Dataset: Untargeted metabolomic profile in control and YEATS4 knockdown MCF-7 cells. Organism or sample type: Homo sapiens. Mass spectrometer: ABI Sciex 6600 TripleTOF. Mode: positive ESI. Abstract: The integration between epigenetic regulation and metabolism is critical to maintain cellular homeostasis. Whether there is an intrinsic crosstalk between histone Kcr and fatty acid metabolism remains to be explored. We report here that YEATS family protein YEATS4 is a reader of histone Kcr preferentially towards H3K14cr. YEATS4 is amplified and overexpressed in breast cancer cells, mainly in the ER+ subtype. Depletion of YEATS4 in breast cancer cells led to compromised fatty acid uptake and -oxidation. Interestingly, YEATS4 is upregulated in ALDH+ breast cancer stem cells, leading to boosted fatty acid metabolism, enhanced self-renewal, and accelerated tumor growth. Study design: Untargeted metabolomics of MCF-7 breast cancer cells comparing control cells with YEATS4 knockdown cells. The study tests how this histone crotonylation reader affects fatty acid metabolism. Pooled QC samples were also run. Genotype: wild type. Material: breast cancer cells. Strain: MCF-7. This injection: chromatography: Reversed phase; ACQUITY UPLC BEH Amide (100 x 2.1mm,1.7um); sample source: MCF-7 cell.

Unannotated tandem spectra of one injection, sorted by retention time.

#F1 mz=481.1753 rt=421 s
major (over 25%): 112.0546, 189.0951. minor (up to 25%): 60.0434, 86.0974, 97.0324, 126.0581, 154.0492, 171.0804, 190.0956, 217.0897, 220.0484, 244.1749, 245.1817, 272.1002, 276.1885, 277.1797, 290.1092, 302.1450, 304.1221, 324.0803, 334.1148, 481.1731.

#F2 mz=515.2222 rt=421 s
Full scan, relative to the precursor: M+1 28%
major (over 25%): 180.0967. minor (up to 25%): 124.9167, 129.1090, 143.0140, 151.0653, 152.1035, 157.0851, 167.0911, 179.0515, 180.9918, 199.0776, 204.0296, 212.0462, 213.0543, 217.0752, 219.9921, 230.0580, 234.0270, 244.1749, 245.1223, 374.7727, 481.2809.

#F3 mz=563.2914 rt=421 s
major (over 25%): 563.2914. minor (up to 25%): 126.0581, 138.0627, 147.0811, 154.9961, 156.0792, 160.8344, 163.0682, 168.0699, 169.0625, 175.0181, 180.0948, 186.0751, 196.8728, 202.9090, 204.0959, 248.1703, 416.2319, 417.1901, 434.2423, 463.5044, 545.2761.

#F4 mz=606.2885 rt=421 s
major (over 25%): 403.1896, 588.1012. minor (up to 25%): 109.8563, 186.0828, 202.0811, 204.0959, 205.0970, 217.0918, 288.0853, 298.1569, 312.0799, 332.1551, 333.0752, 344.0337, 355.0769, 402.1123, 459.0614, 477.1400, 518.4613, 531.1622, 543.1746, 606.2823.

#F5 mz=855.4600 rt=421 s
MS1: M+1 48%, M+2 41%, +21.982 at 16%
major (over 25%): 855.4592. minor (up to 25%): 134.8565, 136.0521, 148.9568, 160.1863, 170.0819, 194.1943, 204.0557, 209.0932, 230.0985, 240.8025, 268.8459, 295.8124, 298.1520, 324.4042, 403.1952, 477.1370, 541.2831, 588.0978, 606.1301, 606.3100, 775.0410.

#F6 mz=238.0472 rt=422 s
major (over 25%): 58.9961, 86.0127, 86.9943, 102.9909, 108.0461, 114.0059, 121.0006, 125.0738, 126.0549, 128.0254, 131.0195, 132.0172, 138.0082, 155.8633, 156.0178, 174.0267, 184.0105. minor (up to 25%): 55.0196, 65.9446, 73.0299, 74.0084, 74.9885.

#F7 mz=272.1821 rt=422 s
major (over 25%): 70.0665, 84.0842, 153.0739, 168.0116, 175.1260, 197.0641. minor (up to 25%): 51.9530, 71.0854, 87.0441, 99.0529, 112.0903, 114.0675, 115.0512, 116.0755, 121.0037, 123.0592, 151.0584, 154.9768, 179.0026, 196.0160, 238.1167, 255.1595.

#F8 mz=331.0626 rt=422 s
major (over 25%): 98.9872, 124.0105, 181.0712, 183.0490, 207.0478, 225.0654, 251.0390, 269.0602. minor (up to 25%): 56.9682, 70.0701, 72.9591, 84.9990, 97.0269, 97.9928, 106.0309, 123.0608, 128.0063, 153.0374, 154.0178, 195.0491, 247.1043, 287.0652.

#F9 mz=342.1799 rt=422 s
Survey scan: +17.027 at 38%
major (over 25%): 97.0311. minor (up to 25%): 70.0665, 113.0386, 245.1179.

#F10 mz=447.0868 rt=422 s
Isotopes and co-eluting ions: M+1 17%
major (over 25%): 112.0546. minor (up to 25%): 97.0311, 324.0701.

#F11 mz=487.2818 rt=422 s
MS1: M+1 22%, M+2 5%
major (over 25%): 112.0531, 487.2808. minor (up to 25%): 70.0677, 97.0338, 129.1042, 140.0231, 212.1547, 215.0549, 220.0484, 226.1250, 229.1444, 237.1504, 243.0518, 243.1548, 244.1705, 324.0752, 326.1912, 383.2239, 398.2355, 416.2434, 447.2386, 470.2366.

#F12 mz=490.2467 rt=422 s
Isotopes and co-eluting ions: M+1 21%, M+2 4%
major (over 25%): 490.2449. minor (up to 25%): 70.0654, 74.0628, 112.0918, 115.0919, 173.0936, 201.0974, 241.1384, 264.0468, 265.0549, 273.1351, 322.1603, 357.2013, 361.0791, 374.1852, 375.2108, 428.2101, 431.1932, 446.2197, 455.2062, 472.2409, 487.2901.
